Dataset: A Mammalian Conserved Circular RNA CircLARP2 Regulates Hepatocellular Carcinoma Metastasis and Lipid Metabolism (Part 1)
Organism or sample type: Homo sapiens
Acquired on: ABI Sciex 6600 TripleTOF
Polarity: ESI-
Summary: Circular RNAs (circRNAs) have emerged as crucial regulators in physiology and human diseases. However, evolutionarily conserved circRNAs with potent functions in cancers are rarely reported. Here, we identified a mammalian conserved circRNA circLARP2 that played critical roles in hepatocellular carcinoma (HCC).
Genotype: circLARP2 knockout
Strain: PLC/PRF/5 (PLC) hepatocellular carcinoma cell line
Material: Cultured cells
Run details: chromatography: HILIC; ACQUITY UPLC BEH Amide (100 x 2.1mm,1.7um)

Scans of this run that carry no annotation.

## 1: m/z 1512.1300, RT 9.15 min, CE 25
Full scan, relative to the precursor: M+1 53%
[78.958, 5]
[79.991, 6]
[109.379, 6]
[168.043, 11]
[301.219, 10]
[311.268, 6]
[374.147, 5]
[687.548, 100]
[688.551, 73]
[1446.164, 6]

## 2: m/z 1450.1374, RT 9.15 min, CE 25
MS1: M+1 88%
[78.958, 4]
[168.043, 8]
[687.547, 100]
[688.553, 4]
[747.569, 2]

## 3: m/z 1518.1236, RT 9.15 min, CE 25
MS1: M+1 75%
[78.958, 4]
[112.985, 100]
[168.043, 3]
[687.548, 47]
[688.555, 8]

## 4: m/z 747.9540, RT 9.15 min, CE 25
[78.958, 9]
[168.043, 29]
[687.548, 100]
[688.551, 34]

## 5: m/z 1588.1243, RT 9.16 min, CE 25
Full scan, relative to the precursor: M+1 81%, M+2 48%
[78.958, 4]
[112.985, 2]
[152.995, 5]
[223.002, 4]
[241.012, 17]
[281.249, 16]
[305.250, 18]
[417.241, 8]
[579.294, 8]
[885.553, 100]
[886.561, 3]

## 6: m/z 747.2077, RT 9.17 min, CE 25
[78.958, 4]
[168.043, 17]
[687.547, 100]

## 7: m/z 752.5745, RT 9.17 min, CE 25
[168.042, 5]
[227.202, 100]
[228.205, 87]
[229.208, 28]
[255.234, 96]
[256.237, 86]
[257.240, 29]
[453.286, 3]
[454.286, 3]
[481.317, 4]
[482.320, 3]
[690.517, 4]
[691.511, 10]
[692.516, 91]

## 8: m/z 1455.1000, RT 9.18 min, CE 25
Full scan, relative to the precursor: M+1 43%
[78.958, 8]
[168.043, 15]
[227.202, 9]
[228.206, 3]
[255.233, 7]
[256.238, 2]
[687.548, 59]
[688.551, 100]
[689.554, 57]
[690.543, 7]
[691.513, 6]
[692.524, 4]
[748.580, 2]

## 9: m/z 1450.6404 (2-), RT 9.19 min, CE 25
[78.958, 2]
[168.043, 3]
[687.548, 100]
[688.552, 37]
[747.570, 5]
[748.571, 2]

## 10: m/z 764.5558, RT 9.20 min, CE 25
[140.011, 17]
[280.238, 17]
[281.249, 66]
[282.254, 60]
[283.256, 25]
[301.218, 84]
[302.221, 100]
[303.229, 77]
[304.238, 31]
[330.253, 20]
[345.244, 63]
[436.288, 36]
[438.301, 21]
[687.550, 24]

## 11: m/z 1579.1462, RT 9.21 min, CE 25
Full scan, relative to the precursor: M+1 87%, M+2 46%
[78.958, 5]
[168.043, 9]
[281.251, 6]
[283.243, 2]
[327.235, 5]
[687.548, 100]
[688.555, 4]
[816.557, 7]

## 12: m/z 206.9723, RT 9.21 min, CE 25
[118.992, 13]
[162.983, 100]
[206.973, 48]

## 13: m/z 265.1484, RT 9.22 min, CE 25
[89.660, 2]
[96.959, 7]
[100.233, 2]
[104.218, 2]
[109.805, 2]
[116.852, 2]
[265.149, 100]

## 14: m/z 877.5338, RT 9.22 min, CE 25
[146.961, 8]
[168.043, 12]
[174.956, 26]
[224.069, 7]
[229.196, 7]
[281.250, 100]
[282.253, 61]
[283.244, 39]
[284.247, 29]
[327.234, 96]
[328.238, 74]
[506.326, 13]
[507.330, 12]
[817.562, 88]

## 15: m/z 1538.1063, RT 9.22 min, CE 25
[78.958, 32]
[152.996, 45]
[281.251, 18]
[283.266, 78]
[284.269, 16]
[419.260, 48]
[420.261, 17]
[437.269, 16]
[687.548, 32]
[688.548, 27]
[747.503, 26]
[748.503, 34]
[834.534, 16]
[835.538, 100]

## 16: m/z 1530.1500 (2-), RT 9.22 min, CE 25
[231.811, 4]
[687.548, 100]
[687.676, 7]
[688.552, 66]
[747.568, 5]
[766.539, 4]
[767.543, 6]
[798.896, 4]
[860.614, 11]
[861.609, 5]
[893.405, 5]
[1220.664, 4]
[1245.229, 4]
[2575.417, 4]

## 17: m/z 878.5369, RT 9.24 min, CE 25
[146.961, 13]
[174.956, 43]
[281.250, 79]
[282.253, 77]
[283.245, 39]
[284.247, 38]
[285.251, 13]
[327.234, 71]
[328.238, 89]
[329.240, 38]
[507.330, 16]
[508.333, 10]
[817.561, 11]
[818.565, 100]

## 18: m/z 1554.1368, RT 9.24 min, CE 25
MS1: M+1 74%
[78.958, 10]
[82.120, 8]
[138.475, 8]
[142.161, 11]
[152.996, 9]
[162.119, 8]
[168.043, 13]
[224.769, 10]
[301.873, 14]
[383.727, 9]
[533.096, 10]
[687.548, 100]
[688.550, 70]

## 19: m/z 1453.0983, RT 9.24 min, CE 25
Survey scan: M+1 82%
[78.958, 4]
[168.043, 8]
[227.202, 6]
[255.234, 5]
[687.548, 100]
[688.553, 7]
[689.554, 4]
[690.509, 6]

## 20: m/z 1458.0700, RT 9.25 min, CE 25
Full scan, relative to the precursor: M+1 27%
[196.866, 4]
[227.202, 100]
[228.205, 35]
[255.234, 98]
[256.237, 39]
[257.241, 5]
[275.752, 5]
[453.280, 5]
[689.559, 6]
[690.508, 48]
[691.515, 73]
[692.517, 44]

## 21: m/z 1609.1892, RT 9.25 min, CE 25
[78.958, 5]
[89.024, 4]
[101.024, 3]
[113.024, 2]
[168.043, 6]
[179.056, 3]
[227.203, 3]
[281.250, 3]
[616.473, 7]
[630.491, 5]
[687.548, 100]
[688.555, 4]
[747.570, 3]
[860.614, 21]

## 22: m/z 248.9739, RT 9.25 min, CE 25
[94.002, 1]
[94.132, 1]
[112.985, 2]
[248.974, 100]

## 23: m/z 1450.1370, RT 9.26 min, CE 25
[78.958, 4]
[168.043, 8]
[687.548, 100]
[688.555, 3]

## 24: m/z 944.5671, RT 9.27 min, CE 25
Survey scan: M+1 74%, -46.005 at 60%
[90.010, 5]
[112.985, 100]
[178.194, 5]
[781.079, 5]

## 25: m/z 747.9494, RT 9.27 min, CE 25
[78.958, 10]
[152.995, 2]
[168.043, 30]
[283.265, 4]
[687.548, 100]
[688.552, 32]

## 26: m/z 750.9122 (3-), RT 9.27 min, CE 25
[168.043, 2]
[227.202, 71]
[228.206, 5]
[255.234, 66]
[256.236, 5]
[303.234, 4]
[452.281, 4]
[480.310, 3]
[690.511, 100]
[691.515, 29]

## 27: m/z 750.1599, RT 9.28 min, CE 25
[168.043, 4]
[224.070, 3]
[227.202, 100]
[255.234, 96]
[303.235, 3]
[452.284, 4]
[480.311, 4]
[690.511, 52]

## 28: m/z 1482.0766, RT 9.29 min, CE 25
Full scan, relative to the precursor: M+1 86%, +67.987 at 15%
[168.042, 5]
[227.202, 100]
[253.218, 21]
[255.234, 67]
[281.250, 35]
[303.233, 4]
[452.278, 4]
[480.311, 4]
[506.335, 3]
[687.549, 5]
[688.552, 10]
[689.556, 8]
[690.510, 62]
[716.527, 65]

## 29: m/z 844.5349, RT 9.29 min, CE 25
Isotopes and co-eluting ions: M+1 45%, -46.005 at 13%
[112.985, 100]

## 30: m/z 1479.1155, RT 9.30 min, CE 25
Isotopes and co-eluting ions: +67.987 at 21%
[78.958, 3]
[168.043, 7]
[227.202, 5]
[253.218, 3]
[255.234, 2]
[281.250, 4]
[687.548, 100]
[688.546, 2]
[713.562, 2]
[716.527, 7]

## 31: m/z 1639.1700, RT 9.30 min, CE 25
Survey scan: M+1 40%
[89.024, 21]
[101.024, 24]
[113.023, 16]
[146.961, 31]
[174.956, 72]
[179.056, 16]
[227.202, 49]
[253.218, 18]
[255.234, 20]
[281.250, 50]
[716.529, 47]
[717.536, 27]
[860.610, 91]
[861.614, 100]

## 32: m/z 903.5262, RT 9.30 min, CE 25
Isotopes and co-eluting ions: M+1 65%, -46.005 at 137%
[104.961, 15]
[116.915, 14]
[241.013, 27]
[255.235, 19]
[281.248, 25]
[835.538, 100]
[857.513, 15]

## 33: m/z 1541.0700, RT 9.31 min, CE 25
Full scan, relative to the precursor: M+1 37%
[152.996, 46]
[241.013, 20]
[283.266, 61]
[284.270, 23]
[419.261, 60]
[420.262, 23]
[447.492, 21]
[556.199, 19]
[747.503, 39]
[748.507, 31]
[834.539, 21]
[835.538, 100]
[1377.104, 23]
[1488.123, 20]

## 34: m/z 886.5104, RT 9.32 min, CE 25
[78.958, 19]
[152.995, 32]
[223.002, 24]
[241.012, 100]
[242.016, 18]
[283.265, 71]
[284.269, 44]
[297.039, 14]
[303.234, 71]
[304.237, 55]
[419.258, 31]
[420.262, 25]
[581.311, 20]
[582.315, 27]

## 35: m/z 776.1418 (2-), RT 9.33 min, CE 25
[168.042, 3]
[227.202, 25]
[253.218, 67]
[255.234, 33]
[281.249, 33]
[480.312, 4]
[716.527, 100]

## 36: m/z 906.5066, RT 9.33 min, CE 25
[89.024, 52]
[101.024, 39]
[113.024, 29]
[119.034, 22]
[143.034, 14]
[146.961, 23]
[161.046, 16]
[174.956, 88]
[179.056, 32]
[255.233, 7]
[536.509, 20]
[680.554, 14]
[698.565, 17]
[860.614, 100]

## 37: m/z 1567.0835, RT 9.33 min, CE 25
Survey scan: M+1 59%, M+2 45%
[78.958, 28]
[152.995, 56]
[281.251, 12]
[283.266, 85]
[284.269, 19]
[327.235, 12]
[419.258, 53]
[420.261, 20]
[437.271, 19]
[747.496, 40]
[748.504, 43]
[834.538, 21]
[835.538, 100]
[861.558, 15]

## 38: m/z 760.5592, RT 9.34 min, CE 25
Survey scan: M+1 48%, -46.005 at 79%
[89.024, 49]
[101.023, 28]
[119.035, 32]
[152.996, 42]
[251.202, 36]
[253.219, 43]
[255.234, 69]
[271.229, 57]
[281.249, 79]
[391.225, 34]
[534.493, 50]
[673.487, 49]
[700.531, 36]
[714.556, 100]

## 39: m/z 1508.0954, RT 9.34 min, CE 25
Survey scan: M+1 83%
[168.043, 2]
[227.202, 20]
[253.218, 81]
[255.234, 38]
[281.250, 27]
[480.311, 4]
[716.527, 100]
[717.528, 2]
[776.548, 5]

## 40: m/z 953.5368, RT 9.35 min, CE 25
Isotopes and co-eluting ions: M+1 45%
[152.995, 6]
[241.013, 24]
[283.265, 20]
[301.898, 11]
[303.234, 30]
[419.258, 13]
[581.312, 13]
[885.551, 100]

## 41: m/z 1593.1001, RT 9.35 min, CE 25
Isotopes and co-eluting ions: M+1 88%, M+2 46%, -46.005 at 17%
[78.958, 4]
[152.995, 4]
[223.001, 3]
[241.012, 16]
[281.250, 37]
[297.039, 4]
[417.242, 11]
[579.296, 8]
[861.553, 100]
[862.560, 3]

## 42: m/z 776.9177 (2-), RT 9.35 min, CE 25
[168.043, 3]
[227.202, 19]
[253.218, 100]
[254.222, 7]
[255.234, 43]
[256.236, 3]
[281.250, 27]
[282.254, 3]
[480.311, 6]
[716.527, 83]
[717.530, 19]

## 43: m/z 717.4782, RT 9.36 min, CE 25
[168.043, 6]
[224.070, 3]
[227.202, 18]
[228.206, 10]
[253.218, 100]
[254.221, 66]
[255.234, 45]
[256.237, 30]
[281.250, 23]
[282.253, 20]
[480.312, 2]
[481.316, 4]

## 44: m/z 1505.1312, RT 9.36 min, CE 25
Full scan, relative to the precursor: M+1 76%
[78.958, 5]
[168.043, 10]
[253.218, 8]
[255.234, 3]
[281.248, 2]
[297.620, 3]
[713.563, 100]
[716.527, 7]
[1110.236, 2]

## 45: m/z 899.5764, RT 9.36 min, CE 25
[152.996, 9]
[241.012, 33]
[281.250, 25]
[295.265, 8]
[301.952, 15]
[319.266, 24]
[540.284, 6]
[552.501, 6]
[899.573, 100]

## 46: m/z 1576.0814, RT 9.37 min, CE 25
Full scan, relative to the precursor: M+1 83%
[102.192, 3]
[112.985, 100]
[253.218, 10]
[562.231, 3]
[571.017, 3]
[716.526, 8]
[1020.199, 5]

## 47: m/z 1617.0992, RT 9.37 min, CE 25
[78.958, 5]
[152.996, 6]
[223.001, 4]
[241.012, 18]
[283.265, 21]
[297.039, 3]
[303.234, 20]
[419.258, 10]
[581.311, 9]
[599.321, 2]
[885.553, 100]
[886.555, 4]

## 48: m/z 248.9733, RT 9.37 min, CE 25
[84.224, 1]
[248.974, 100]

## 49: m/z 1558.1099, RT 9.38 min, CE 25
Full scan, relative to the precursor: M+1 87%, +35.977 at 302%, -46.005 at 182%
[97.309, 7]
[142.214, 7]
[227.202, 10]
[234.806, 7]
[253.218, 98]
[255.234, 74]
[281.250, 22]
[303.234, 100]
[419.729, 8]
[444.420, 8]
[480.311, 13]
[530.872, 9]
[716.526, 82]
[766.542, 90]

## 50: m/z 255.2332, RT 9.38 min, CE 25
[75.892, 12]
[255.233, 100]

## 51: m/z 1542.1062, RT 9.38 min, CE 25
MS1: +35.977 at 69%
[135.212, 18]
[253.216, 100]
[255.233, 46]
[281.247, 27]
[301.218, 85]
[303.610, 23]
[466.331, 24]
[605.616, 21]
[685.967, 25]
[716.521, 99]
[748.371, 21]
[750.554, 97]
[1419.671, 20]

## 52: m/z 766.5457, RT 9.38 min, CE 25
[168.043, 5]
[224.071, 4]
[253.218, 12]
[255.234, 54]
[259.244, 7]
[281.249, 3]
[303.234, 100]
[480.312, 8]
[716.526, 4]
[766.543, 15]

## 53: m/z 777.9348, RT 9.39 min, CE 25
[168.043, 4]
[227.201, 10]
[228.205, 5]
[253.218, 100]
[254.221, 71]
[255.234, 39]
[256.237, 27]
[281.250, 12]
[282.253, 11]
[480.311, 3]
[481.314, 4]
[716.523, 3]
[717.530, 43]
[718.531, 12]

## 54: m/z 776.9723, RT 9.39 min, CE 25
[168.043, 3]
[227.202, 9]
[253.218, 100]
[254.222, 15]
[255.234, 41]
[256.237, 6]
[281.250, 13]
[282.253, 3]
[480.313, 5]
[716.527, 25]
[717.530, 16]

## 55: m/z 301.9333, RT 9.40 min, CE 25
[92.650, 100]
[135.402, 93]
[145.288, 90]
[169.120, 98]

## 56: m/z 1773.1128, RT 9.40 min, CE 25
[78.958, 13]
[112.156, 6]
[152.995, 13]
[223.001, 7]
[241.012, 32]
[283.266, 31]
[284.267, 13]
[303.233, 23]
[304.239, 10]
[419.261, 10]
[581.314, 13]
[885.553, 90]
[886.558, 100]
[1238.047, 6]

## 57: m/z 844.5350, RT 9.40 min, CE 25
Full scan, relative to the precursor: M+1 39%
[112.985, 100]
[301.900, 2]

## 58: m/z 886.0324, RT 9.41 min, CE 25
[78.958, 21]
[152.995, 29]
[223.001, 21]
[241.012, 100]
[283.265, 94]
[284.269, 14]
[297.039, 13]
[303.234, 90]
[304.237, 18]
[419.259, 36]
[420.262, 7]
[581.312, 29]
[582.315, 10]
[599.320, 8]

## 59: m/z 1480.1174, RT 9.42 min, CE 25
[168.043, 15]
[253.218, 24]
[260.770, 9]
[400.001, 10]
[413.212, 10]
[416.011, 9]
[529.845, 8]
[687.546, 100]
[688.547, 95]
[1431.862, 10]

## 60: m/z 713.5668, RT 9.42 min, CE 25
[78.958, 15]
[168.043, 41]
[251.202, 1]
[253.218, 1]
[277.218, 1]
[713.564, 100]

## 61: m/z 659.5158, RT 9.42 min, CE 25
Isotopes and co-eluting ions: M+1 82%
[78.958, 10]
[119.976, 2]
[140.011, 41]
[173.113, 2]
[188.225, 2]
[253.217, 2]
[256.052, 2]
[301.907, 3]
[346.932, 2]
[350.375, 2]
[659.516, 100]

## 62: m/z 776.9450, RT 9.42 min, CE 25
[168.043, 3]
[227.202, 6]
[253.218, 100]
[254.222, 11]
[255.234, 41]
[256.238, 5]
[281.249, 11]
[480.312, 5]
[716.527, 30]
[717.530, 12]

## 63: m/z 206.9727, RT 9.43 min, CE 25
[83.266, 2]
[118.992, 15]
[145.419, 2]
[145.709, 2]
[162.983, 100]
[206.973, 47]

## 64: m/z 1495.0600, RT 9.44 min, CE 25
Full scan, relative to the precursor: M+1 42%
[78.958, 7]
[140.012, 9]
[196.038, 8]
[255.233, 79]
[256.237, 22]
[283.244, 36]
[284.248, 12]
[327.234, 100]
[327.277, 7]
[328.238, 39]
[452.280, 13]
[453.284, 7]
[762.511, 50]
[763.518, 60]

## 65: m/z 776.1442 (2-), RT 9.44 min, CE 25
[227.202, 4]
[253.218, 100]
[255.234, 40]
[281.250, 10]
[480.311, 5]
[716.527, 90]

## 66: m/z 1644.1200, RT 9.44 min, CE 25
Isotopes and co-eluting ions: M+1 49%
[78.958, 11]
[152.996, 10]
[241.012, 35]
[283.265, 28]
[284.269, 9]
[303.234, 32]
[419.260, 12]
[581.307, 8]
[861.554, 6]
[862.557, 8]
[885.554, 83]
[886.555, 100]
[911.570, 9]
[912.566, 12]

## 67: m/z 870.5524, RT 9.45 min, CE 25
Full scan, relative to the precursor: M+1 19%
[112.985, 100]
[255.115, 3]
[345.269, 3]
[433.281, 3]

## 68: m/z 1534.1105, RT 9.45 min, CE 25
[168.043, 2]
[227.202, 2]
[253.218, 100]
[255.234, 22]
[281.250, 38]
[478.295, 2]
[480.311, 3]
[506.326, 3]
[716.527, 46]
[742.542, 46]

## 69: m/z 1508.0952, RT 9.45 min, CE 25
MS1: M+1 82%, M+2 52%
[168.043, 2]
[227.202, 4]
[253.218, 100]
[255.234, 46]
[281.250, 9]
[480.312, 5]
[716.527, 88]
[717.521, 2]
[776.548, 4]

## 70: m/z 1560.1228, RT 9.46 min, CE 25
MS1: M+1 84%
[168.043, 3]
[253.218, 100]
[254.222, 5]
[255.234, 7]
[281.250, 63]
[303.234, 8]
[304.238, 4]
[478.298, 3]
[506.329, 4]
[716.530, 3]
[717.529, 4]
[742.543, 81]
[743.548, 3]
[767.546, 4]

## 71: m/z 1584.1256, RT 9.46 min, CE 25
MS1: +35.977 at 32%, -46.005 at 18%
[168.043, 4]
[224.069, 4]
[253.218, 100]
[255.234, 50]
[259.244, 5]
[281.250, 54]
[301.949, 4]
[303.234, 92]
[329.250, 19]
[480.313, 8]
[716.525, 24]
[742.542, 66]
[766.544, 61]
[792.559, 24]

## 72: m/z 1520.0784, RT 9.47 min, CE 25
[78.958, 12]
[140.012, 7]
[152.996, 7]
[229.196, 6]
[255.234, 75]
[281.250, 27]
[283.243, 41]
[327.234, 100]
[452.281, 14]
[673.486, 6]
[674.490, 11]
[761.519, 6]
[762.512, 62]
[788.529, 17]

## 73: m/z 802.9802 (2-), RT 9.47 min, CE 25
[168.043, 3]
[253.218, 100]
[254.221, 10]
[281.250, 76]
[282.253, 8]
[478.295, 3]
[506.327, 5]
[742.543, 71]
[743.546, 27]

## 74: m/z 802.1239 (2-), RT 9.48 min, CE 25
[253.218, 88]
[281.250, 68]
[478.297, 3]
[506.326, 5]
[742.542, 100]

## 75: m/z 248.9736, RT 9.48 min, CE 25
[126.155, 1]
[248.974, 100]

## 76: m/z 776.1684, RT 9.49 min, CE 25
[168.043, 3]
[227.202, 3]
[253.218, 100]
[255.234, 48]
[281.249, 4]
[480.311, 5]
[716.527, 37]

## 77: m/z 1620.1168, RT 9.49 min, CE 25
[78.958, 21]
[241.014, 38]
[275.696, 19]
[281.250, 37]
[282.253, 22]
[861.555, 87]
[862.556, 100]
[886.562, 24]
[887.555, 41]
[888.576, 21]
[979.571, 20]
[1077.848, 20]
[1107.300, 20]
[1487.196, 20]

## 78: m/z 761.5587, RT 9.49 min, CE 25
[78.958, 42]
[152.995, 70]
[255.234, 100]
[256.237, 45]
[281.249, 34]
[282.253, 23]
[283.272, 17]
[284.269, 19]
[327.234, 31]
[391.227, 43]
[392.230, 39]
[409.238, 15]
[410.241, 14]
[674.487, 92]

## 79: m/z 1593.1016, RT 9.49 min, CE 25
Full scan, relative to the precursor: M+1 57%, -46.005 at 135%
[78.958, 20]
[142.948, 14]
[152.995, 29]
[184.586, 15]
[241.014, 15]
[260.432, 15]
[281.251, 31]
[283.266, 41]
[350.554, 15]
[374.096, 17]
[475.485, 17]
[748.506, 15]
[785.233, 16]
[861.549, 100]

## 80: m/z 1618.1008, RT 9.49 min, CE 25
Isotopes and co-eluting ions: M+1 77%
[77.457, 21]
[78.959, 27]
[79.357, 21]
[152.996, 24]
[159.229, 20]
[241.012, 43]
[283.264, 40]
[301.985, 23]
[303.237, 25]
[333.891, 22]
[419.259, 25]
[885.558, 100]
[886.560, 89]
[1028.909, 24]

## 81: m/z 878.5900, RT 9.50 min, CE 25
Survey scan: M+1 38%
[168.042, 5]
[227.202, 4]
[253.219, 12]
[281.250, 82]
[281.303, 3]
[282.255, 4]
[285.260, 5]
[305.249, 4]
[327.232, 4]
[329.250, 100]
[329.294, 6]
[357.280, 6]
[506.325, 5]
[818.573, 46]

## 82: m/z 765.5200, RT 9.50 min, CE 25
[227.202, 67]
[228.205, 53]
[241.218, 92]
[242.221, 45]
[255.234, 93]
[256.237, 78]
[257.240, 35]
[269.250, 42]
[270.253, 35]
[301.952, 43]
[303.235, 38]
[328.238, 49]
[705.528, 100]
[765.525, 46]

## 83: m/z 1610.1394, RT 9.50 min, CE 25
[88.181, 4]
[168.043, 7]
[224.070, 5]
[253.218, 79]
[255.233, 25]
[259.243, 5]
[281.249, 100]
[303.234, 58]
[308.867, 4]
[329.250, 54]
[506.328, 9]
[742.542, 81]
[792.558, 80]
[858.542, 4]

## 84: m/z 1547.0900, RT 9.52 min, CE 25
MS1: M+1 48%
[78.958, 7]
[140.011, 8]
[196.038, 7]
[229.197, 8]
[281.250, 91]
[282.253, 23]
[283.244, 39]
[284.248, 12]
[327.234, 100]
[327.276, 7]
[328.238, 31]
[478.296, 15]
[788.524, 50]
[789.529, 58]

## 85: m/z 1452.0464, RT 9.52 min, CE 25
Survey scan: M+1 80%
[78.091, 3]
[140.012, 3]
[257.227, 20]
[301.219, 100]
[301.895, 4]
[410.104, 3]
[418.274, 5]
[436.284, 20]
[504.051, 3]
[720.501, 58]
[720.637, 4]

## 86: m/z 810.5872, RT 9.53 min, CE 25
[78.958, 24]
[152.996, 53]
[227.202, 35]
[255.234, 40]
[277.218, 6]
[281.249, 5]
[283.265, 100]
[301.218, 23]
[303.234, 33]
[419.258, 52]
[437.269, 25]
[439.227, 9]
[723.500, 37]
[750.563, 37]

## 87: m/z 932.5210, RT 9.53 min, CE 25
[108.672, 8]
[146.961, 30]
[174.956, 100]
[249.586, 10]
[570.107, 8]

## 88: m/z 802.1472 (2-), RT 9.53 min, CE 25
[168.043, 2]
[253.218, 90]
[281.250, 77]
[478.297, 3]
[506.330, 5]
[742.543, 100]

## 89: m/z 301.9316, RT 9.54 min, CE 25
[264.534, 100]

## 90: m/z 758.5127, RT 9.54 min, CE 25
[170.113, 3]
[251.202, 100]
[283.243, 17]
[301.952, 5]
[320.920, 3]
[327.234, 39]
[343.202, 3]
[448.285, 17]
[464.246, 3]
[464.319, 10]
[693.138, 3]
[698.516, 28]
[727.256, 4]
[758.514, 10]

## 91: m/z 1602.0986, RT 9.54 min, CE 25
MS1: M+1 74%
[91.060, 8]
[112.985, 100]
[127.269, 7]
[129.027, 8]
[176.844, 9]
[188.592, 7]
[253.219, 15]
[274.402, 9]
[418.181, 9]
[848.000, 9]
[857.540, 8]
